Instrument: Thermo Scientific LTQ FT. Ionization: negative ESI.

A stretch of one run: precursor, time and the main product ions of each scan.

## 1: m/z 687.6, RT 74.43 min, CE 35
mzs: [642.6,641.5,281.3,255.2,253.2]
intensities: [0.08,1.00,0.06,0.05,0.14]

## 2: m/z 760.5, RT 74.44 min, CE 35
mzs: [714.3,713.4,712.4,452.2,326.2,325.2,294.3,293.1,275.2,256.2,255.2,249.3]
intensities: [0.05,0.07,0.05,0.18,0.14,1.00,0.06,0.41,0.11,0.05,0.27,0.05]

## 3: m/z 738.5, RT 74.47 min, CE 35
mzs: [476.2,280.3,279.2]
intensities: [0.17,0.18,1.00]

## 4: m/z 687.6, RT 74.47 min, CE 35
mzs: [642.6,641.5,281.2,255.3,253.3]
intensities: [0.09,1.00,0.06,0.06,0.16]

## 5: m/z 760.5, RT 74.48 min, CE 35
mzs: [714.3,713.4,712.4,690.1,452.2,326.2,325.1,294.2,293.1,275.2,255.2,249.2]
intensities: [0.07,0.06,0.05,0.04,0.13,0.17,1.00,0.08,0.44,0.11,0.26,0.05]

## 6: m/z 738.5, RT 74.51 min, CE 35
mzs: [476.2,280.2,279.2]
intensities: [0.13,0.15,1.00]

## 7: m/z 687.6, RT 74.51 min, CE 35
mzs: [642.5,641.5,281.3,255.2,253.1]
intensities: [0.11,1.00,0.06,0.04,0.17]

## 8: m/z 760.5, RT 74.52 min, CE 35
mzs: [714.4,713.3,452.2,326.3,325.1,294.1,293.2,275.2,255.2,249.2]
intensities: [0.08,0.07,0.13,0.14,1.00,0.07,0.37,0.10,0.28,0.08]

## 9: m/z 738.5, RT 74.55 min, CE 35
mzs: [476.2,280.2,279.2]
intensities: [0.13,0.15,1.00]

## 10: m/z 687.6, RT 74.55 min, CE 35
mzs: [642.5,641.4,281.2,255.2,253.3]
intensities: [0.09,1.00,0.05,0.05,0.15]

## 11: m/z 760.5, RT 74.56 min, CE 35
mzs: [712.6,452.2,326.2,325.1,294.0,293.1,275.2,255.1,249.2]
intensities: [0.09,0.16,0.19,1.00,0.05,0.42,0.09,0.24,0.05]

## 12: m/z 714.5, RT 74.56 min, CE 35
mzs: [699.5,668.1,453.2,452.2,281.3,280.1,279.2,278.1,277.2,267.2,256.3,255.3,254.5,253.1]
intensities: [0.06,0.06,0.04,0.26,0.09,0.12,1.00,0.14,0.59,0.13,0.08,0.41,0.04,0.21]

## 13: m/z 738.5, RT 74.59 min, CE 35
mzs: [476.1,280.2,279.2]
intensities: [0.12,0.14,1.00]

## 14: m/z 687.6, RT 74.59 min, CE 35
mzs: [642.6,641.5,281.1,255.1,253.1]
intensities: [0.08,1.00,0.05,0.05,0.15]

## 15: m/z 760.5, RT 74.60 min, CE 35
mzs: [714.6,713.5,712.5,690.7,522.4,452.2,326.2,325.1,294.0,293.1,275.3,256.2,255.1,249.2]
intensities: [0.04,0.06,0.05,0.06,0.04,0.15,0.12,1.00,0.06,0.36,0.08,0.04,0.25,0.06]

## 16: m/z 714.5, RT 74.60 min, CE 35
mzs: [699.6,669.2,667.3,645.1,644.0,478.2,453.3,452.2,281.3,280.2,279.2,278.1,277.1,267.1,256.2,255.2,254.5,253.1]
intensities: [0.09,0.04,0.07,0.05,0.05,0.05,0.08,0.32,0.10,0.18,1.00,0.14,0.74,0.18,0.08,0.45,0.06,0.25]

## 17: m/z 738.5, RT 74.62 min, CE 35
mzs: [476.2,280.1,279.2]
intensities: [0.16,0.15,1.00]

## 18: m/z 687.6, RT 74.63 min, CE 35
mzs: [642.6,641.5,281.2,255.2,253.1]
intensities: [0.09,1.00,0.05,0.05,0.14]

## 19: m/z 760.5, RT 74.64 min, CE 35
mzs: [714.4,713.5,712.4,522.2,452.2,326.2,325.2,294.3,293.1,275.1,255.2]
intensities: [0.05,0.05,0.05,0.04,0.12,0.17,1.00,0.06,0.36,0.10,0.23]

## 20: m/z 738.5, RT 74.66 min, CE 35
mzs: [476.2,280.3,279.2]
intensities: [0.15,0.14,1.00]

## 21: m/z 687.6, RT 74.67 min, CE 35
mzs: [642.4,641.5,281.3,255.3,253.2]
intensities: [0.08,1.00,0.06,0.05,0.15]

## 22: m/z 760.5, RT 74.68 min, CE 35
mzs: [713.4,712.4,452.1,326.2,325.1,294.3,293.2,275.2,256.4,255.3,249.2]
intensities: [0.08,0.08,0.13,0.13,1.00,0.07,0.40,0.10,0.04,0.30,0.06]

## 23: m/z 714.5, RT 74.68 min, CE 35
mzs: [668.6,666.8,453.1,452.1,281.2,280.2,279.1,278.2,277.2,267.3,256.3,255.3,254.3,253.2]
intensities: [0.05,0.05,0.08,0.29,0.10,0.14,1.00,0.17,0.68,0.10,0.11,0.55,0.06,0.21]

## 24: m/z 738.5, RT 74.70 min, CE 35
mzs: [476.1,280.3,279.2]
intensities: [0.17,0.14,1.00]

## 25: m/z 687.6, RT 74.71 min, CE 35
mzs: [642.4,641.4,281.3,255.3,253.2]
intensities: [0.08,1.00,0.05,0.05,0.15]

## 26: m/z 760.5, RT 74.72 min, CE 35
mzs: [713.2,712.4,690.4,452.1,326.2,325.2,294.2,293.1,275.2,255.2,249.2]
intensities: [0.05,0.07,0.04,0.15,0.18,1.00,0.04,0.43,0.11,0.24,0.05]

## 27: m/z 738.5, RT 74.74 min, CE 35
mzs: [476.1,280.2,279.2]
intensities: [0.18,0.18,1.00]

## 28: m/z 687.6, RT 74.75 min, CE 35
mzs: [642.6,641.5,281.2,255.3,253.1]
intensities: [0.08,1.00,0.05,0.05,0.14]

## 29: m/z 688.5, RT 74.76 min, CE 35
mzs: [642.5,641.5,281.2,255.2,253.3]
intensities: [0.50,1.00,0.05,0.06,0.17]

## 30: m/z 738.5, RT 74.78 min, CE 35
mzs: [476.2,280.2,279.2]
intensities: [0.13,0.14,1.00]

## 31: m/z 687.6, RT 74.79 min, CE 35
mzs: [642.5,641.5,281.2,255.3,253.1]
intensities: [0.07,1.00,0.06,0.06,0.13]

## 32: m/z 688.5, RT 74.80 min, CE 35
mzs: [642.5,641.5,281.2,255.3,253.2]
intensities: [0.51,1.00,0.07,0.07,0.17]

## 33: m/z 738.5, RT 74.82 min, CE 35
mzs: [476.2,280.3,279.2]
intensities: [0.17,0.14,1.00]

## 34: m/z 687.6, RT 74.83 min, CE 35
mzs: [642.5,641.5,281.3,255.3,253.2]
intensities: [0.06,1.00,0.07,0.05,0.13]

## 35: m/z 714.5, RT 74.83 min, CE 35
mzs: [699.6,667.7,477.9,453.3,452.2,281.2,280.2,279.1,278.2,277.2,267.2,256.3,255.2,253.2]
intensities: [0.08,0.05,0.04,0.05,0.24,0.11,0.12,1.00,0.13,0.58,0.12,0.08,0.53,0.21]

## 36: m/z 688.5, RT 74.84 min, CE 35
mzs: [642.5,641.5,281.2,255.3,253.2]
intensities: [0.49,1.00,0.06,0.05,0.17]

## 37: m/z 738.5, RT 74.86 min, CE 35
mzs: [476.2,280.3,279.2]
intensities: [0.13,0.18,1.00]

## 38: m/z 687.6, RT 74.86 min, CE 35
mzs: [642.6,641.5,281.2,255.2,253.1]
intensities: [0.07,1.00,0.05,0.04,0.14]

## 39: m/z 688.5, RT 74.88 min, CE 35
mzs: [642.5,641.5,281.1,255.2,253.1]
intensities: [0.49,1.00,0.06,0.06,0.19]

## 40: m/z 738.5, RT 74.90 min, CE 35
mzs: [476.2,280.2,279.2]
intensities: [0.15,0.16,1.00]

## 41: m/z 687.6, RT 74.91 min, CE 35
mzs: [642.5,641.5,255.3,253.3]
intensities: [0.08,1.00,0.06,0.13]

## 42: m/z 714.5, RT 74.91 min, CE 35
mzs: [699.5,666.9,666.3,645.0,461.2,453.2,452.2,281.2,280.3,279.2,278.3,277.2,267.1,256.3,255.3,253.2]
intensities: [0.06,0.05,0.04,0.04,0.05,0.08,0.38,0.16,0.18,1.00,0.15,0.69,0.11,0.06,0.54,0.19]

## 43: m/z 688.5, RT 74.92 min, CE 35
mzs: [642.6,641.5,281.2,255.3,253.2]
intensities: [0.44,1.00,0.06,0.06,0.18]

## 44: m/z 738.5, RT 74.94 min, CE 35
mzs: [476.2,280.3,279.2]
intensities: [0.14,0.15,1.00]

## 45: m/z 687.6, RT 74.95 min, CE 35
mzs: [642.5,641.5,281.3,255.3,253.1]
intensities: [0.08,1.00,0.05,0.05,0.14]

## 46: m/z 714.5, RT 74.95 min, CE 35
mzs: [699.4,668.0,578.8,461.3,453.3,452.2,281.3,280.3,279.2,278.2,277.2,267.2,256.2,255.3,254.2,253.2]
intensities: [0.05,0.04,0.04,0.05,0.06,0.27,0.10,0.17,1.00,0.13,0.54,0.07,0.06,0.40,0.04,0.22]

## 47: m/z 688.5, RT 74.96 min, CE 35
mzs: [642.5,641.5,281.2,255.2,253.2]
intensities: [0.39,1.00,0.06,0.05,0.15]

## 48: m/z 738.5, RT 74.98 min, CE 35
mzs: [477.2,476.2,280.2,279.2]
intensities: [0.04,0.23,0.19,1.00]

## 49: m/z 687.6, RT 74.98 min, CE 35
mzs: [642.5,641.5,281.2,255.2,253.2]
intensities: [0.09,1.00,0.06,0.04,0.12]

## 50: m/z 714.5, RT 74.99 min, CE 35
mzs: [699.4,668.5,667.3,666.4,478.1,453.2,452.2,281.2,280.2,279.3,278.2,277.1,267.2,256.2,255.2,253.3]
intensities: [0.06,0.10,0.06,0.05,0.05,0.09,0.29,0.12,0.12,1.00,0.11,0.68,0.09,0.08,0.51,0.27]

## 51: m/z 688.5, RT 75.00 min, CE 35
mzs: [642.5,641.5,281.2,255.2,253.1]
intensities: [0.44,1.00,0.07,0.06,0.16]

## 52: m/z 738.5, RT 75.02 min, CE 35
mzs: [477.1,476.2,280.3,279.2]
intensities: [0.05,0.16,0.17,1.00]

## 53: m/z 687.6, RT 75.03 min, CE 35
mzs: [642.6,641.5,281.3,255.2,253.1]
intensities: [0.06,1.00,0.05,0.05,0.13]

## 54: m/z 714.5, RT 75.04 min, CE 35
mzs: [699.6,668.3,645.1,478.2,453.3,452.4,451.7,281.4,280.3,279.2,278.3,277.2,267.2,256.2,255.3,253.3]
intensities: [0.09,0.06,0.05,0.04,0.07,0.22,0.05,0.07,0.17,1.00,0.14,0.56,0.11,0.08,0.45,0.22]

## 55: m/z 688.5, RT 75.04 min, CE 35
mzs: [642.5,641.5,281.2,255.3,253.2]
intensities: [0.48,1.00,0.06,0.06,0.16]

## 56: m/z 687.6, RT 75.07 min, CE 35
mzs: [642.5,641.5,281.3,255.3,253.2]
intensities: [0.08,1.00,0.05,0.04,0.14]

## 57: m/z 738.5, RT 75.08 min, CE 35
mzs: [476.1,280.3,279.2]
intensities: [0.14,0.15,1.00]

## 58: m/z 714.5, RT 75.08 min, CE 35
mzs: [699.5,668.2,666.3,452.1,281.2,280.2,279.2,278.1,277.1,267.2,256.2,255.1,253.2]
intensities: [0.09,0.06,0.04,0.30,0.13,0.16,1.00,0.13,0.65,0.11,0.08,0.49,0.17]

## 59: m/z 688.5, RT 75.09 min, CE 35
mzs: [642.5,641.5,281.3,255.2,253.2]
intensities: [0.46,1.00,0.05,0.05,0.15]

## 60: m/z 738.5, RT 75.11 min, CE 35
mzs: [477.2,476.1,280.2,279.1]
intensities: [0.05,0.16,0.15,1.00]

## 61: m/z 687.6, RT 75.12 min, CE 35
mzs: [642.5,641.5,281.2,255.2,253.2]
intensities: [0.07,1.00,0.05,0.05,0.13]

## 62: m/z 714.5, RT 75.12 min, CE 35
mzs: [699.6,668.5,667.5,666.6,644.8,453.3,452.2,281.2,280.2,279.2,278.2,277.1,267.2,256.2,255.2,253.2]
intensities: [0.05,0.07,0.06,0.05,0.04,0.05,0.33,0.10,0.19,1.00,0.12,0.64,0.15,0.08,0.43,0.22]

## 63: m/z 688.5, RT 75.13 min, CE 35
mzs: [642.5,641.5,281.3,255.3,253.1]
intensities: [0.43,1.00,0.06,0.05,0.15]

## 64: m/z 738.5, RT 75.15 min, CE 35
mzs: [476.2,280.3,279.2]
intensities: [0.15,0.14,1.00]

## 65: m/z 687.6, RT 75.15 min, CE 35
mzs: [642.5,641.5,281.2,255.2,253.2]
intensities: [0.07,1.00,0.05,0.05,0.13]

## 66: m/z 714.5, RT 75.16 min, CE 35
mzs: [699.4,669.7,668.4,644.8,478.2,461.4,453.2,452.1,434.2,281.2,280.2,279.2,278.3,277.2,267.1,256.2,255.1,253.2]
intensities: [0.08,0.04,0.08,0.04,0.05,0.05,0.06,0.27,0.05,0.14,0.17,1.00,0.23,0.64,0.11,0.06,0.52,0.26]

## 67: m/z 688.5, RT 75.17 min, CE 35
mzs: [642.6,641.5,281.2,255.2,253.2]
intensities: [0.46,1.00,0.07,0.05,0.16]

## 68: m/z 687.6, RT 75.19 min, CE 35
mzs: [642.5,641.5,281.2,255.3,253.2]
intensities: [0.08,1.00,0.05,0.05,0.14]

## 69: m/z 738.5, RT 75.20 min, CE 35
mzs: [476.1,280.3,279.2]
intensities: [0.15,0.12,1.00]

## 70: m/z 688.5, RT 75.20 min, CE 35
mzs: [642.6,641.5,281.3,255.2,253.1]
intensities: [0.47,1.00,0.04,0.06,0.16]

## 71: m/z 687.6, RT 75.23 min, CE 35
mzs: [642.5,641.5,255.2,253.3]
intensities: [0.07,1.00,0.05,0.13]

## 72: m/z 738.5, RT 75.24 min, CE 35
mzs: [476.1,280.3,279.2]
intensities: [0.15,0.16,1.00]

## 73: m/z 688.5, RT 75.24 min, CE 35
mzs: [642.5,641.5,281.3,255.3,253.2]
intensities: [0.46,1.00,0.06,0.06,0.17]

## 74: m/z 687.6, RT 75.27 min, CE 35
mzs: [642.5,641.5,281.1,255.1,253.2]
intensities: [0.07,1.00,0.05,0.04,0.13]
